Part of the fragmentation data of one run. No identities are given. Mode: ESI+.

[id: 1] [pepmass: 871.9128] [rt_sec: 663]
M/Z  rel_int
226.9486  5.4
438.5032  48.7
439.5057  13.1
441.2968  100.0
442.2994  28.0
455.3136  83.9
456.3143  26.1
457.3188  6.2
533.2516  16.9
534.2554  6.1
592.2695  21.4
593.2740  53.2
594.2781  19.3
868.6077  4.5
//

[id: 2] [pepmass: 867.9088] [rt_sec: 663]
M/Z  rel_int
226.9511  8.9
438.5029  92.6
439.5050  22.7
440.5121  6.5
441.2940  47.0
455.3081  38.8
533.2529  33.6
534.2529  11.7
592.2697  67.5
593.2747  100.0
594.2773  38.7
595.2681  11.7
865.5403  7.2
865.6136  7.3
//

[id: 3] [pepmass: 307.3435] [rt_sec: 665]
M/Z  rel_int
147.0624  4.9
149.0234  7.0
161.1377  5.9
196.9715  5.0
261.0141  4.8
304.8897  7.4
305.1569  100.0
305.8145  4.6
//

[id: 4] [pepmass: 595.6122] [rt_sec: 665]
M/Z  rel_int
209.1257  63.8
274.1494  50.6
283.3175  56.0
325.9444  53.9
394.2064  50.6
455.3090  60.5
456.3135  94.5
457.8600  62.7
525.3219  55.0
538.3021  71.5
551.7641  57.2
558.5620  58.2
593.3458  100.0
593.5075  85.8
//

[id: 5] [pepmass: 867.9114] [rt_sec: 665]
M/Z  rel_int
158.9637  4.6
363.1956  4.5
430.9139  4.6
438.5035  34.0
439.5067  12.4
441.2980  20.8
455.3120  15.4
533.2557  26.3
534.2587  7.9
583.2516  4.6
592.2676  39.5
593.2767  100.0
594.2761  20.8
595.2795  6.3
//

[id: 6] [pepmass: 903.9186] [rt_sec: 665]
M/Z  rel_int
150.1306  11.6
226.9525  34.4
455.3138  100.0
456.3140  60.3
457.3204  16.5
469.3257  86.5
470.3340  32.2
471.2889  42.7
472.2950  10.7
498.8963  11.4
566.8856  19.2
624.2766  12.1
662.2920  10.9
901.5848  16.5
//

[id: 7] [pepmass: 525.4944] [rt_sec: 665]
M/Z  rel_int
103.0432  6.7
148.1091  5.4
197.1650  6.4
256.9635  5.5
325.0721  5.3
441.3156  5.5
455.3130  100.0
456.3163  51.0
456.3808  8.1
457.3129  8.4
457.3411  10.5
522.5663  6.8
522.6002  14.4
523.2353  7.0
//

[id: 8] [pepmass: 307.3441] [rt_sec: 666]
M/Z  rel_int
168.9798  5.6
173.1410  10.7
177.9972  8.0
221.1662  7.0
221.9867  7.3
232.9057  9.1
249.1142  7.2
302.8744  6.1
304.9834  8.3
305.1581  100.0
305.2094  10.4
305.2997  15.6
//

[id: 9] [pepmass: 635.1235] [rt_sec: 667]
M/Z  rel_int
130.1592  18.3
158.9613  52.1
221.1426  18.7
226.9500  100.0
283.1333  18.7
307.2113  19.5
362.9239  56.8
393.2232  21.0
430.9114  74.7
498.9019  26.9
535.6236  21.8
569.3134  38.9
595.4549  19.1
633.4731  30.0
//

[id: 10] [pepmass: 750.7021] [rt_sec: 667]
M/Z  rel_int
214.1972  8.0
226.9526  11.4
265.9555  7.8
366.2222  8.0
447.9024  7.4
455.3163  10.5
653.3068  10.0
693.3489  15.1
709.3799  100.0
709.5163  9.6
710.3849  45.8
711.3782  58.1
712.3868  16.8
746.8354  11.0
//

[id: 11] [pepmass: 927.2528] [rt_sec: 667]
M/Z  rel_int
226.9522  10.5
237.0905  5.4
293.1881  4.2
295.1230  4.8
455.3113  8.6
494.0783  4.2
494.5661  100.0
495.5692  31.2
496.5786  8.8
496.9351  3.9
563.8268  3.7
602.5208  3.7
608.2847  3.6
925.6558  4.2
//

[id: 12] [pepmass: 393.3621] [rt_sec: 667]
M/Z  rel_int
121.0622  60.7
149.0282  40.4
164.2134  48.3
167.0362  49.5
184.9066  56.2
188.0639  40.4
202.0337  46.1
214.2555  50.6
226.9440  77.5
232.7539  40.4
255.0628  40.4
323.1913  47.2
391.0089  42.7
391.1781  100.0
//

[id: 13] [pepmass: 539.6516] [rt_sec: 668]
M/Z  rel_int
108.0808  30.6
129.9859  15.3
221.1100  13.4
226.9502  14.7
261.1466  100.0
265.9631  35.4
362.9322  14.7
469.3300  29.2
470.3272  17.7
536.3318  21.7
536.6093  31.9
536.6649  19.8
537.1883  17.1
537.5887  18.8
//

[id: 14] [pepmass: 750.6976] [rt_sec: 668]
M/Z  rel_int
226.9463  10.5
307.2223  10.9
430.9129  6.6
447.9093  10.2
490.3174  6.9
693.3427  11.4
695.3531  7.3
709.3808  100.0
710.3823  42.5
711.3829  43.8
711.9861  8.5
712.3820  17.9
747.5820  6.9
748.4794  7.0
//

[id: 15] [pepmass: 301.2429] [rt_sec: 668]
M/Z  rel_int
123.0781  72.6
150.9313  74.2
165.0150  82.3
184.8871  61.3
189.1643  100.0
207.1853  54.8
219.9931  72.6
240.2227  75.8
253.2104  100.0
283.1768  67.7
284.1938  72.6
299.1808  61.3
//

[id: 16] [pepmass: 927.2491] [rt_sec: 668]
M/Z  rel_int
158.9605  7.2
226.9500  12.0
362.9405  7.1
419.3326  5.0
455.3119  5.7
494.5635  100.0
494.7243  5.5
495.5664  41.6
496.5782  8.1
505.3515  5.3
725.8730  5.5
838.3828  4.5
886.5925  5.6
925.6175  7.1
//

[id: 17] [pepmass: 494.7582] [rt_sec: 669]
M/Z  rel_int
226.9517  18.0
242.2841  2.7
294.9460  3.9
362.9275  3.2
455.3136  100.0
456.3155  24.5
//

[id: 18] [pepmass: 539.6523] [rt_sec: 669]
M/Z  rel_int
108.0823  14.7
226.9484  12.7
261.1453  100.0
262.1473  24.9
265.9583  14.7
282.3112  13.8
469.3226  37.1
470.3315  24.2
492.5504  12.6
507.8267  10.6
536.3073  11.5
536.6072  23.1
537.3495  24.7
537.5963  14.2
//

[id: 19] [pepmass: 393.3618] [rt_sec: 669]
M/Z  rel_int
95.0857  100.0
141.1347  89.1
144.1121  80.0
149.0221  85.5
159.9671  76.4
167.0305  78.2
189.0862  70.9
222.1117  76.4
226.9416  72.7
258.9549  76.4
346.1720  74.6
349.1734  76.4
391.1947  87.3
391.2380  76.4
//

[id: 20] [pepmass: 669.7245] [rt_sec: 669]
M/Z  rel_int
214.1523  18.9
221.1143  19.6
226.9562  40.9
265.9689  18.2
277.1374  25.9
311.2942  24.8
315.1969  27.3
344.2238  30.1
362.9310  43.4
401.2226  19.6
430.9091  28.0
469.9299  23.4
667.4029  100.0
667.4708  28.7
//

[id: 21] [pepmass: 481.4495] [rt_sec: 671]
M/Z  rel_int
127.1489  28.4
169.1951  28.4
211.0759  30.5
220.1118  31.2
226.9543  38.3
270.1455  29.8
289.1317  31.2
290.1849  40.4
391.3563  30.5
433.3123  41.1
436.4923  34.0
441.2999  100.0
442.3232  34.0
479.4113  29.8
//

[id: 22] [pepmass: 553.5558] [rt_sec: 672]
M/Z  rel_int
209.0168  9.3
226.9594  8.1
253.0468  11.9
283.0537  6.6
284.0585  7.2
441.2157  20.8
442.2153  6.9
497.2790  100.0
498.2811  39.2
499.2829  10.3
508.5437  19.6
509.5417  18.2
550.6269  20.3
551.3552  49.9
//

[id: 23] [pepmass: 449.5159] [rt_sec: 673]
M/Z  rel_int
133.0281  34.4
149.0224  100.0
187.0746  89.2
188.0754  41.2
221.0924  55.6
225.0903  57.6
235.1067  64.8
239.1060  77.2
253.1203  78.0
263.2733  34.0
267.1344  41.6
275.2670  34.0
367.2610  56.8
447.2310  36.0
//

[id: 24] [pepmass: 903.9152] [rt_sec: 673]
M/Z  rel_int
226.9503  44.0
329.1711  17.5
455.3102  81.9
456.3150  34.2
460.2233  13.4
469.3290  100.0
470.3303  30.7
471.3333  14.3
492.2484  17.1
520.2414  19.0
606.2826  13.8
607.2758  12.1
886.5535  11.5
901.6502  14.7
//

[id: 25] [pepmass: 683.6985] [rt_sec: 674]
M/Z  rel_int
150.1280  55.9
226.9465  61.3
275.1574  100.0
291.1562  73.0
311.9196  51.4
315.1924  77.5
344.2350  74.8
360.2273  59.5
362.9318  48.7
469.3264  61.3
497.2806  55.0
557.9124  48.7
681.4203  50.5
681.4667  74.8
//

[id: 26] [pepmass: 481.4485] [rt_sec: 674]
M/Z  rel_int
149.0266  18.0
158.9626  17.6
174.0636  18.4
287.1447  18.8
294.3097  15.9
314.9667  17.6
343.8905  18.4
441.2939  100.0
442.2946  60.2
446.2806  17.1
447.3826  18.0
479.2622  18.4
479.3572  16.7
479.3988  17.1
//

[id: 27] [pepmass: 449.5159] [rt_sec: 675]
M/Z  rel_int
149.0222  44.6
171.0802  25.2
187.0751  100.0
199.0759  33.5
209.0987  23.1
210.1047  23.5
213.0858  25.7
225.0905  24.3
227.1070  34.4
238.0950  33.0
239.1038  27.4
241.1207  26.9
253.1227  50.7
431.3303  27.6
//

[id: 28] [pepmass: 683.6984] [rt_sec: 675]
M/Z  rel_int
158.9630  34.7
226.9504  79.9
291.1566  83.3
294.0818  35.4
315.1948  63.9
343.2251  77.8
359.2162  80.6
361.2337  83.3
377.2248  37.5
613.3412  57.6
663.4573  41.0
681.1943  45.2
681.4023  58.4
681.4662  100.0
//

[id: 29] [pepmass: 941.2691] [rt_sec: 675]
M/Z  rel_int
158.9669  9.1
226.9511  14.6
362.9236  5.2
430.9115  5.7
438.5011  4.1
469.3311  4.6
470.3321  6.9
494.5662  100.0
495.5683  37.9
496.5652  9.0
498.9069  5.9
593.2778  4.5
634.8782  6.1
663.2780  4.6
//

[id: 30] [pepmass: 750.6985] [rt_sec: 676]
M/Z  rel_int
307.2991  8.8
469.4411  4.5
693.5171  5.7
694.5219  2.8
695.5204  2.4
709.5520  100.0
710.5560  39.2
711.5529  42.3
712.5529  16.4
713.5589  2.2
//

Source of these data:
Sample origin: Cyanobacteria
Mass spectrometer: maXis
Preparation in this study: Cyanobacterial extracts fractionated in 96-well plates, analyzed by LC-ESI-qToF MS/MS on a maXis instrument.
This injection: method: LC-ESI-qToF MS/MS, maXis
Project: Cyanobacteria
Repository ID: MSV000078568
